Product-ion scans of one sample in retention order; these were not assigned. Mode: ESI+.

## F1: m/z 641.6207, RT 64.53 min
> 632.316(10)
> 624.543(22)
> 623.618(100)
> 614.261(6)
> 609.624(7)
> 606.507(8)
> 605.559(6)
> 583.394(19)
> 582.343(7)
> 581.600(15)
> 511.579(9)
> 397.183(8)
> 371.405(9)
> 297.302(24)
> 292.291(11)
> 284.255(10)
> 255.213(8)
> 231.083(6)

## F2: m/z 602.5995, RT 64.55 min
> 585.504(11)
> 584.611(13)
> 547.599(10)
> 532.488(7)
> 529.695(9)
> 490.431(7)
> 417.240(8)
> 321.244(14)
> 320.296(34)
> 319.302(20)
> 266.309(25)
> 265.297(100)
> 263.295(13)
> 252.315(72)
> 238.091(9)
> 217.204(7)
> 151.187(11)
> 149.133(19)

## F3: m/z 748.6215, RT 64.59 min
> 732.478(5)
> 715.663(5)
> 692.374(9)
> 579.448(5)
> 565.539(13)
> 523.123(5)
> 422.279(8)
> 213.058(3)
> 185.124(9)
> 183.993(100)

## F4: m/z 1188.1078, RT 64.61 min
> 1177.667(22)
> 1171.214(25)
> 1170.328(100)
> 1152.276(12)
> 1137.462(11)
> 1128.257(48)
> 1114.302(25)
> 1108.096(12)
> 1068.381(14)
> 1054.233(15)
> 886.469(13)
> 882.296(14)
> 846.053(31)
> 801.792(16)
> 787.534(11)
> 780.341(14)
> 641.762(16)
> 579.537(15)

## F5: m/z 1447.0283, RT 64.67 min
> 1428.992(44)
> 1191.975(16)
> 900.302(15)
> 898.532(39)
> 897.523(24)
> 882.667(18)
> 875.558(19)
> 872.637(65)
> 871.521(100)
> 854.696(83)
> 853.735(94)
> 845.457(74)
> 843.492(23)
> 828.566(27)
> 827.505(42)
> 826.562(26)
> 602.604(19)
> 575.657(22)

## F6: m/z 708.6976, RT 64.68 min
> 693.440(20)
> 691.523(100)
> 690.639(50)
> 673.680(12)
> 663.611(45)
> 650.393(15)
> 649.520(23)
> 648.647(15)
> 585.647(14)
> 582.541(19)
> 581.415(23)
> 567.775(15)
> 566.706(68)
> 565.726(93)
> 563.767(15)
> 549.607(23)
> 470.309(13)
> 423.415(18)

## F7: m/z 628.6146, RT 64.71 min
> 591.547(93)
> 569.421(84)
> 555.200(69)
> 504.121(74)
> 417.471(84)
> 396.860(100)
> 385.756(100)
> 249.207(70)
> 192.970(84)
> 190.803(75)
> 101.098(75)

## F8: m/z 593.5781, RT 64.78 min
> 575.571(36)
> 346.422(32)
> 336.394(49)
> 324.330(87)
> 323.377(82)
> 311.352(71)
> 309.306(88)
> 292.362(100)
> 282.298(68)
> 281.209(64)
> 266.302(56)
> 264.295(26)
> 255.318(47)
> 253.320(68)
> 177.080(30)
> 170.154(36)
> 156.149(37)
> 128.150(49)

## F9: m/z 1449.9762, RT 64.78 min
> 877.604(14)
> 876.568(3)
> 875.474(100)
> 857.574(6)
> 849.534(85)
> 848.852(5)
> 847.482(19)
> 831.465(4)
> 603.554(5)
> 601.555(33)
> 575.510(32)
> 573.614(5)

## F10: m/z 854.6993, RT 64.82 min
> 845.375(9)
> 836.922(11)
> 825.843(6)
> 795.904(31)
> 794.861(15)
> 713.623(26)
> 696.689(5)
> 669.465(7)
> 589.385(5)
> 537.499(12)
> 532.101(15)
> 501.472(6)
> 490.486(7)
> 451.833(8)
> 441.341(18)
> 276.243(5)
> 185.146(5)
> 184.019(100)

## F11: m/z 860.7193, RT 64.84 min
> 860.732(100)
> 843.869(7)
> 842.839(22)
> 841.995(7)
> 818.818(6)
> 817.723(86)
> 803.190(5)
> 801.661(19)
> 737.866(7)
> 719.781(7)
> 704.900(5)
> 677.764(7)
> 675.730(11)
> 564.636(6)
> 476.437(11)
> 412.313(4)
> 385.170(10)
> 183.968(15)

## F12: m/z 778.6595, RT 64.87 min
> 760.581(7)
> 735.740(6)
> 654.686(87)
> 593.779(5)
> 392.247(5)
> 186.114(8)
> 185.116(31)
> 183.990(100)

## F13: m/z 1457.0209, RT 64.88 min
> 1440.112(41)
> 1439.496(35)
> 1438.399(100)
> 1426.343(62)
> 1420.454(39)
> 1413.357(78)
> 1402.680(58)
> 1235.419(60)
> 876.046(49)
> 854.458(35)
> 824.710(35)
> 803.916(35)
> 794.919(39)
> 776.783(30)
> 768.299(42)
> 666.703(51)
> 422.271(31)
> 308.997(35)

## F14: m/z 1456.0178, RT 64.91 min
> 1437.680(41)
> 1426.427(17)
> 1289.997(16)
> 1206.318(16)
> 1128.999(18)
> 1124.893(26)
> 905.728(40)
> 880.684(32)
> 878.579(51)
> 877.629(79)
> 870.557(18)
> 853.576(57)
> 852.650(100)
> 849.487(31)
> 847.646(19)
> 604.539(15)
> 588.795(16)
> 548.133(16)

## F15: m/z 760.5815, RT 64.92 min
> 742.587(5)
> 184.044(100)

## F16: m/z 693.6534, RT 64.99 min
> 686.044(6)
> 685.074(6)
> 677.625(6)
> 676.539(41)
> 675.566(42)
> 662.172(7)
> 658.351(8)
> 655.263(9)
> 650.589(8)
> 635.701(19)
> 634.188(7)
> 620.572(5)
> 593.436(7)
> 552.652(9)
> 311.375(6)
> 309.330(12)
> 185.089(11)
> 184.068(100)

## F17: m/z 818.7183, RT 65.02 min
> 800.748(23)
> 759.562(5)
> 633.829(6)
> 186.109(4)
> 185.023(19)
> 184.025(100)

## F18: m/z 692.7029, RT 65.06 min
> 687.379(22)
> 684.555(11)
> 675.798(36)
> 674.935(27)
> 666.461(10)
> 661.476(15)
> 649.333(11)
> 607.778(14)
> 509.736(15)
> 505.774(18)
> 455.293(14)
> 401.863(10)
> 397.319(16)
> 362.335(13)
> 243.188(15)
> 185.109(31)
> 184.086(100)
> 151.192(15)

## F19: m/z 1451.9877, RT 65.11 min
> 1297.417(6)
> 603.526(11)
> 602.521(16)
> 601.518(11)
> 577.511(9)
> 576.506(21)
> 575.503(15)
> 574.495(4)
> 276.973(3)
> 275.972(6)
> 274.969(100)
> 265.252(3)
> 256.958(10)
> 176.992(3)
> 109.102(3)
> 97.101(3)
> 95.086(6)

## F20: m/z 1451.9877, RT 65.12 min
> 1434.143(10)
> 1427.578(12)
> 1223.900(11)
> 917.463(13)
> 878.412(8)
> 877.575(91)
> 876.572(100)
> 875.641(48)
> 850.689(93)
> 849.504(41)
> 617.669(9)
> 603.585(30)
> 602.578(20)
> 601.718(8)
> 577.603(10)
> 576.517(33)
> 575.679(26)
> 574.593(16)

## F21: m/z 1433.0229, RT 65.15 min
> 1414.388(100)
> 1391.007(25)
> 1389.014(21)
> 1388.006(68)
> 1378.594(33)
> 1377.511(48)
> 1372.846(34)
> 1334.004(20)
> 1305.043(13)
> 1238.002(33)
> 1202.240(20)
> 1152.983(17)
> 1129.946(15)
> 1100.262(16)
> 1050.829(16)
> 858.376(52)
> 576.514(18)
> 569.438(15)

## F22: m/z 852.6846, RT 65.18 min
> 809.632(12)
> 793.666(51)
> 792.733(10)
> 711.776(11)
> 669.770(3)
> 184.011(100)

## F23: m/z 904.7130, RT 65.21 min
> 897.635(24)
> 886.905(72)
> 886.088(100)
> 880.410(17)
> 874.677(22)
> 861.756(20)
> 845.641(64)
> 721.607(20)
> 647.607(17)
> 639.214(20)
> 630.590(27)
> 622.484(27)
> 621.359(46)
> 617.772(23)
> 563.873(18)
> 528.365(16)
> 520.489(23)
> 184.116(59)

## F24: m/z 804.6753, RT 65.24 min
> 186.075(11)
> 185.027(24)
> 184.021(100)

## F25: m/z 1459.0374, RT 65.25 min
> 1440.405(100)
> 1422.386(50)
> 1398.631(61)
> 1222.994(54)
> 1122.749(40)
> 1121.215(65)
> 1109.418(72)
> 1031.717(52)
> 896.090(38)
> 883.687(96)
> 878.510(50)
> 876.657(52)
> 870.814(41)
> 865.401(53)
> 858.811(87)
> 841.467(59)
> 607.242(39)
> 575.404(45)

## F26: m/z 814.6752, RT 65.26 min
> 796.889(93)
> 791.305(11)
> 785.410(19)
> 755.775(44)
> 731.982(21)
> 727.543(17)
> 673.794(9)
> 668.871(13)
> 631.722(10)
> 629.647(9)
> 625.034(13)
> 563.188(10)
> 531.317(16)
> 490.442(17)
> 477.555(13)
> 476.412(18)
> 292.290(11)
> 184.102(100)

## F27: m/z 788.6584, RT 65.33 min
> 772.358(7)
> 771.249(38)
> 759.179(3)
> 757.028(13)
> 694.598(5)
> 664.729(17)
> 603.862(4)
> 559.535(10)
> 506.587(7)
> 505.388(5)
> 503.280(4)
> 393.412(12)
> 310.154(5)
> 292.284(13)
> 184.116(100)

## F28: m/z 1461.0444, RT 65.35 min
> 1443.459(29)
> 1442.557(51)
> 1425.323(27)
> 1416.322(50)
> 897.644(44)
> 885.664(100)
> 881.643(23)
> 874.677(50)
> 872.621(58)
> 871.696(66)
> 867.574(29)
> 857.891(29)
> 853.480(97)
> 841.598(36)
> 731.688(22)
> 690.610(22)
> 599.417(25)
> 575.734(29)

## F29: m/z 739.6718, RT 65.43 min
> 722.876(9)
> 721.946(50)
> 720.910(37)
> 717.322(10)
> 711.508(15)
> 691.477(9)
> 681.583(18)
> 680.462(18)
> 679.507(10)
> 641.598(24)
> 615.644(59)
> 594.601(11)
> 593.617(100)
> 539.644(9)
> 538.680(47)
> 537.652(25)
> 453.442(48)
> 426.500(20)

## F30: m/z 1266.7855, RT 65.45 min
> 1250.147(100)
> 1249.489(41)
> 1231.300(31)
> 1211.865(25)
> 1207.969(27)
> 1155.713(51)
> 1069.003(18)
> 1021.633(33)
> 975.802(26)
> 969.948(19)
> 890.786(26)
> 842.250(27)
> 708.611(20)
> 681.621(25)
> 642.232(18)
> 637.544(23)
> 489.523(26)
> 326.256(21)

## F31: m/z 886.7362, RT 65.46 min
> 869.373(50)
> 868.321(84)
> 849.828(21)
> 843.807(100)
> 816.734(25)
> 810.604(25)
> 799.526(25)
> 763.759(21)
> 702.730(26)
> 685.140(20)
> 644.311(26)
> 604.368(24)
> 603.450(38)
> 576.544(28)
> 536.411(30)
> 492.529(32)
> 397.187(21)
> 184.098(25)

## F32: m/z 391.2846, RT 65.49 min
> 391.288(78)
> 379.264(13)
> 374.087(6)
> 373.289(31)
> 355.283(7)
> 349.128(18)
> 319.282(11)
> 306.114(7)
> 289.094(6)
> 283.113(5)
> 279.213(77)
> 261.179(14)
> 231.886(9)
> 205.109(8)
> 166.975(23)
> 148.959(100)
> 131.088(7)
> 113.116(29)

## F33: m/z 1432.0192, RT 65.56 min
> 1414.541(98)
> 1404.282(31)
> 1395.344(49)
> 1373.930(68)
> 1334.073(32)
> 1319.701(47)
> 1221.941(28)
> 1159.450(32)
> 1137.170(46)
> 1063.957(52)
> 958.380(39)
> 883.507(49)
> 859.493(28)
> 831.600(100)
> 827.284(29)
> 806.191(28)
> 789.703(48)
> 717.396(30)

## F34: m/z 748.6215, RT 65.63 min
> 730.856(7)
> 713.444(3)
> 625.945(3)
> 186.072(3)
> 185.076(11)
> 184.093(100)

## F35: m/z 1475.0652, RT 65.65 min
> 900.576(84)
> 899.570(100)
> 898.722(17)
> 882.594(40)
> 881.549(68)
> 876.614(41)
> 875.532(61)
> 874.637(38)
> 873.532(81)
> 872.655(38)
> 871.497(96)
> 855.429(14)
> 854.441(52)
> 853.474(65)
> 603.585(16)
> 601.542(16)
> 599.609(30)
> 575.597(28)

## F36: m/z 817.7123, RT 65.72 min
> 801.323(19)
> 799.846(25)
> 776.728(7)
> 732.904(6)
> 719.687(22)
> 673.680(13)
> 672.384(15)
> 636.063(10)
> 607.412(6)
> 590.486(18)
> 565.203(17)
> 561.890(7)
> 559.404(11)
> 547.354(5)
> 537.771(17)
> 186.008(8)
> 185.016(13)
> 184.070(100)

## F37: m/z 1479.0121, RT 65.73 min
> 878.540(27)
> 877.550(95)
> 876.574(39)
> 875.560(100)
> 859.575(4)
> 857.538(5)
> 604.601(9)
> 603.622(34)
> 602.592(11)
> 601.609(31)

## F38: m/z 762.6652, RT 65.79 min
> 744.713(10)
> 743.871(10)
> 742.213(4)
> 738.712(14)
> 736.416(9)
> 732.038(7)
> 639.580(34)
> 623.627(4)
> 618.591(8)
> 569.341(6)
> 566.445(6)
> 523.638(10)
> 510.349(14)
> 451.673(6)
> 353.115(16)
> 351.416(7)
> 186.117(5)
> 184.093(100)

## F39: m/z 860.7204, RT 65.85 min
> 842.735(100)
> 828.919(23)
> 824.895(44)
> 817.900(51)
> 803.643(28)
> 773.738(65)
> 733.768(74)
> 704.839(43)
> 605.619(57)
> 596.357(64)
> 592.888(45)
> 587.687(26)
> 562.691(82)
> 551.266(69)
> 520.444(76)
> 299.113(18)
> 256.979(21)
> 183.931(61)

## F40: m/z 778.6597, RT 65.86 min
> 761.758(6)
> 760.712(6)
> 743.613(7)
> 654.824(55)
> 632.514(4)
> 593.624(4)
> 392.349(9)
> 390.153(4)
> 186.132(11)
> 185.049(34)
> 183.999(100)

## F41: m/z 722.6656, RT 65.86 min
> 186.078(11)
> 185.077(26)
> 184.073(100)

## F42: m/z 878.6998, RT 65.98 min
> 860.734(7)
> 835.738(9)
> 819.682(20)
> 818.812(8)
> 737.771(6)
> 604.571(14)
> 603.614(4)
> 183.989(100)

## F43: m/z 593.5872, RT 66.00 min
> 593.585(100)
> 575.496(10)
> 574.774(8)
> 398.988(12)
> 353.395(5)
> 337.338(50)
> 309.280(12)
> 297.215(13)
> 263.323(6)
> 253.307(5)
> 239.302(15)
> 225.119(25)
> 221.134(5)
> 211.235(20)
> 197.224(7)
> 169.103(15)
> 141.102(14)
> 127.096(6)

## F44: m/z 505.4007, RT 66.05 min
> 501.677(55)
> 489.772(24)
> 487.340(31)
> 473.311(21)
> 449.153(29)
> 445.189(33)
> 421.093(100)
> 417.473(92)
> 282.985(95)
> 252.889(98)
> 178.149(63)

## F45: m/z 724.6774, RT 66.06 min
> 724.675(30)
> 707.660(73)
> 706.615(26)
> 689.698(77)
> 681.602(17)
> 666.616(11)
> 563.514(100)
> 549.525(51)
> 479.424(34)
> 465.491(16)
> 453.391(34)
> 451.377(58)
> 439.367(52)
> 425.374(60)
> 424.478(9)
> 364.266(60)
> 361.211(19)
> 340.336(9)

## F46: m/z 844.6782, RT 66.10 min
> 826.945(24)
> 825.882(25)
> 785.773(30)
> 782.616(12)
> 747.264(11)
> 700.143(14)
> 616.699(14)
> 593.357(11)
> 591.356(26)
> 573.788(11)
> 563.507(10)
> 554.676(11)
> 546.313(40)
> 527.268(13)
> 504.164(14)
> 502.515(15)
> 264.262(11)
> 184.062(100)

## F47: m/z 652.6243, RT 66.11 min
> 652.629(83)
> 636.508(7)
> 635.507(62)
> 634.738(100)
> 617.684(6)
> 611.268(6)
> 606.708(3)
> 593.289(4)
> 592.383(5)
> 507.375(4)
> 397.448(4)
> 369.373(5)
> 367.311(7)
> 339.258(3)
> 311.236(7)
> 297.239(11)
> 284.254(7)
> 243.111(4)

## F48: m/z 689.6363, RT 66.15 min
> 671.697(27)
> 615.668(33)
> 614.718(37)
> 434.501(13)
> 432.460(12)
> 407.437(19)
> 406.438(65)
> 405.414(35)
> 377.419(15)
> 351.410(38)
> 350.363(100)
> 349.388(64)
> 332.371(16)
> 322.341(11)
> 321.332(25)
> 266.268(36)
> 265.273(74)
> 247.269(15)

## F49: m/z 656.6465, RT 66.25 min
> 649.978(37)
> 545.878(39)
> 439.381(100)
> 411.338(60)
> 379.852(37)
> 357.124(35)
> 329.004(79)
> 284.064(34)
> 270.845(36)
> 239.800(36)
> 221.249(31)
> 162.103(34)
> 123.016(40)
> 92.027(33)

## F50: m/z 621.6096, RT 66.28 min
> 604.479(9)
> 603.538(22)
> 393.476(17)
> 392.407(27)
> 391.462(11)
> 365.375(82)
> 364.397(100)
> 363.397(45)
> 347.390(31)
> 346.399(44)
> 345.398(18)
> 309.293(11)
> 283.296(13)
> 281.298(18)
> 164.063(8)
> 163.208(8)
> 149.167(8)
> 137.127(12)

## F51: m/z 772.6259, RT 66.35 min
> 766.119(21)
> 754.709(25)
> 749.832(15)
> 713.568(67)
> 668.825(10)
> 649.570(19)
> 648.523(11)
> 628.726(9)
> 602.561(24)
> 572.380(19)
> 561.326(9)
> 550.458(25)
> 521.385(24)
> 434.383(11)
> 408.449(15)
> 348.218(15)
> 331.236(9)
> 183.968(100)

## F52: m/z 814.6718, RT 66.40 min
> 805.980(15)
> 797.867(9)
> 796.891(27)
> 796.203(5)
> 770.428(3)
> 755.520(22)
> 558.608(3)
> 546.437(3)
> 505.205(3)
> 451.377(4)
> 448.483(6)
> 423.459(7)
> 392.402(32)
> 364.265(7)
> 184.977(4)
> 184.044(100)

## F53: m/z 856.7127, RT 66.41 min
> 839.957(9)
> 838.882(10)
> 813.326(3)
> 715.704(23)
> 548.965(3)
> 186.099(7)
> 185.014(18)
> 184.018(100)

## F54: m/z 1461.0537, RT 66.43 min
> 1443.590(100)
> 1442.482(61)
> 1417.219(51)
> 1401.314(41)
> 1397.551(84)
> 1391.201(53)
> 1370.581(45)
> 1293.996(38)
> 1287.100(37)
> 1164.806(35)
> 896.977(33)
> 894.220(44)
> 874.772(59)
> 859.723(43)
> 857.500(47)
> 849.519(33)
> 834.544(49)
> 733.695(35)

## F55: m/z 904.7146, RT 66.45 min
> 886.844(23)
> 886.180(40)
> 868.066(10)
> 861.850(30)
> 847.032(19)
> 845.831(42)
> 844.779(19)
> 844.154(17)
> 781.627(13)
> 621.986(20)
> 619.736(13)
> 547.345(17)
> 521.536(21)
> 520.639(23)
> 492.502(40)
> 490.426(20)
> 464.442(20)
> 184.009(100)

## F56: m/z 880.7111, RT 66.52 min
> 863.839(5)
> 862.775(25)
> 861.928(12)
> 852.661(6)
> 837.487(5)
> 822.596(7)
> 821.690(100)
> 820.526(11)
> 806.729(5)
> 791.857(5)
> 757.880(9)
> 739.755(12)
> 697.724(12)
> 695.657(8)
> 676.065(11)
> 592.584(9)
> 185.104(10)
> 184.137(75)

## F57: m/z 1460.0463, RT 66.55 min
> 1442.379(52)
> 1441.665(83)
> 1427.746(60)
> 1399.604(67)
> 1028.571(45)
> 899.502(28)
> 881.654(27)
> 879.729(100)
> 877.572(54)
> 875.385(45)
> 857.725(86)
> 855.641(32)
> 854.798(38)
> 849.606(37)
> 844.016(28)
> 841.591(26)
> 787.015(34)
> 602.603(36)

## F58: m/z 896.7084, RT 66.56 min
> 878.787(100)
> 878.030(53)
> 853.697(31)
> 838.543(32)
> 836.915(21)
> 834.093(24)
> 823.030(34)
> 798.888(25)
> 632.589(35)
> 629.990(29)
> 613.541(25)
> 600.376(24)
> 591.832(21)
> 571.327(31)
> 492.513(79)
> 490.473(58)
> 464.412(40)
> 184.072(98)

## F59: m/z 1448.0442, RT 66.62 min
> 1431.169(86)
> 1404.063(38)
> 1357.728(28)
> 1230.114(31)
> 1214.093(32)
> 892.699(21)
> 876.615(100)
> 875.613(28)
> 874.795(83)
> 873.785(43)
> 872.604(38)
> 850.756(44)
> 848.683(48)
> 847.654(65)
> 602.693(39)
> 601.667(33)
> 575.605(21)
> 573.713(41)

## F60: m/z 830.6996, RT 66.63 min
> 812.877(8)
> 689.725(73)
> 186.048(7)
> 185.093(24)
> 184.029(100)

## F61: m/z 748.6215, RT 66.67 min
> 731.651(12)
> 730.369(3)
> 625.812(4)
> 565.454(4)
> 386.253(3)
> 364.270(4)
> 185.070(14)
> 183.985(100)

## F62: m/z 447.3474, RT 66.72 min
> 429.430(5)
> 319.284(3)
> 307.280(31)
> 289.114(100)
> 149.138(3)
> 141.113(62)
> 85.110(13)

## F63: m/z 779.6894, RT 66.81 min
> 766.097(10)
> 763.855(17)
> 762.712(63)
> 744.354(13)
> 737.655(19)
> 722.705(26)
> 721.577(100)
> 720.637(23)
> 709.650(16)
> 682.584(13)
> 671.900(9)
> 656.734(35)
> 624.682(12)
> 608.976(10)
> 597.601(10)
> 389.413(12)
> 351.367(10)
> 339.375(16)

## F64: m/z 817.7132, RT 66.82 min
> 817.708(100)
> 799.850(3)
> 758.769(1)
> 757.804(1)
> 693.789(2)
> 676.856(1)
> 671.762(1)
> 633.637(1)
> 478.479(1)
> 185.092(2)
> 184.116(15)

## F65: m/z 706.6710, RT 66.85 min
> 580.362(11)
> 454.222(5)
> 453.219(4)
> 328.321(4)
> 310.310(4)
> 292.300(3)
> 184.073(100)

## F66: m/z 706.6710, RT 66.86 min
> 689.684(23)
> 688.808(33)
> 688.109(11)
> 671.664(25)
> 581.407(16)
> 580.390(100)
> 579.354(19)
> 565.577(8)
> 454.262(9)
> 453.293(4)
> 183.957(40)

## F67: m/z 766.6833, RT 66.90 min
> 749.726(60)
> 748.588(13)
> 707.495(73)
> 668.528(23)
> 642.689(28)
> 625.604(10)
> 620.653(18)
> 605.558(86)
> 604.622(34)
> 577.536(11)
> 576.388(10)
> 495.409(11)
> 494.537(13)
> 493.545(8)
> 468.357(10)
> 467.416(100)
> 466.395(98)
> 465.443(35)

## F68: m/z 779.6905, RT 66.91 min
> 186.077(26)
> 185.077(30)
> 184.073(100)
> 146.982(6)
> 125.000(4)

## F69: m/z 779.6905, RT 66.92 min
> 761.815(17)
> 744.741(7)
> 739.040(14)
> 737.662(9)
> 704.392(7)
> 695.797(4)
> 681.763(16)
> 656.777(10)
> 655.870(100)
> 641.500(6)
> 633.758(10)
> 597.813(5)
> 592.480(5)
> 579.776(9)
> 521.777(9)
> 371.431(5)
> 185.094(4)
> 184.088(15)

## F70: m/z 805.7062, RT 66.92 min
> 682.649(6)
> 187.081(6)
> 186.077(31)
> 185.077(28)
> 184.073(100)
> 146.981(6)

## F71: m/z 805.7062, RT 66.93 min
> 797.724(27)
> 790.003(18)
> 789.387(36)
> 788.659(91)
> 763.793(41)
> 748.691(18)
> 747.517(100)
> 717.917(22)
> 682.832(26)
> 665.738(21)
> 623.571(32)
> 550.670(36)
> 524.454(14)
> 464.289(15)
> 446.433(37)
> 186.137(26)
> 185.048(23)
> 184.007(77)

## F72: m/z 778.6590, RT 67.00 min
> 761.680(27)
> 760.896(17)
> 743.781(31)
> 735.728(5)
> 719.672(3)
> 689.748(4)
> 680.660(7)
> 655.788(6)
> 654.787(57)
> 593.644(9)
> 551.635(4)
> 539.513(7)
> 479.450(3)
> 392.415(14)
> 390.324(3)
> 186.040(15)
> 184.988(35)
> 184.014(100)

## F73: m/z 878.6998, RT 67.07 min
> 860.900(4)
> 835.753(7)
> 819.736(69)
> 818.759(35)
> 817.754(3)
> 737.706(4)
> 695.720(9)
> 604.613(8)
> 283.255(10)
> 184.009(100)

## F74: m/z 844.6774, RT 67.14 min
> 827.731(10)
> 827.012(32)
> 826.141(38)
> 817.594(10)
> 805.898(10)
> 800.868(11)
> 789.436(9)
> 785.749(96)
> 739.879(8)
> 720.378(22)
> 611.455(11)
> 601.336(9)
> 600.667(13)
> 593.456(26)
> 579.885(18)
> 505.307(10)
> 464.416(10)
> 184.114(100)

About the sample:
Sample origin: Homo sapiens
Acquired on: LTQ Orbitrap Velos
Material: cultured lung cells, lipid extract
Strain: Calu-3
Method: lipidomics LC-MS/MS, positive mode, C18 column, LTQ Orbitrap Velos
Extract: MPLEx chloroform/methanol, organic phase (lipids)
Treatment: mock infection
Time: 36 h
Study: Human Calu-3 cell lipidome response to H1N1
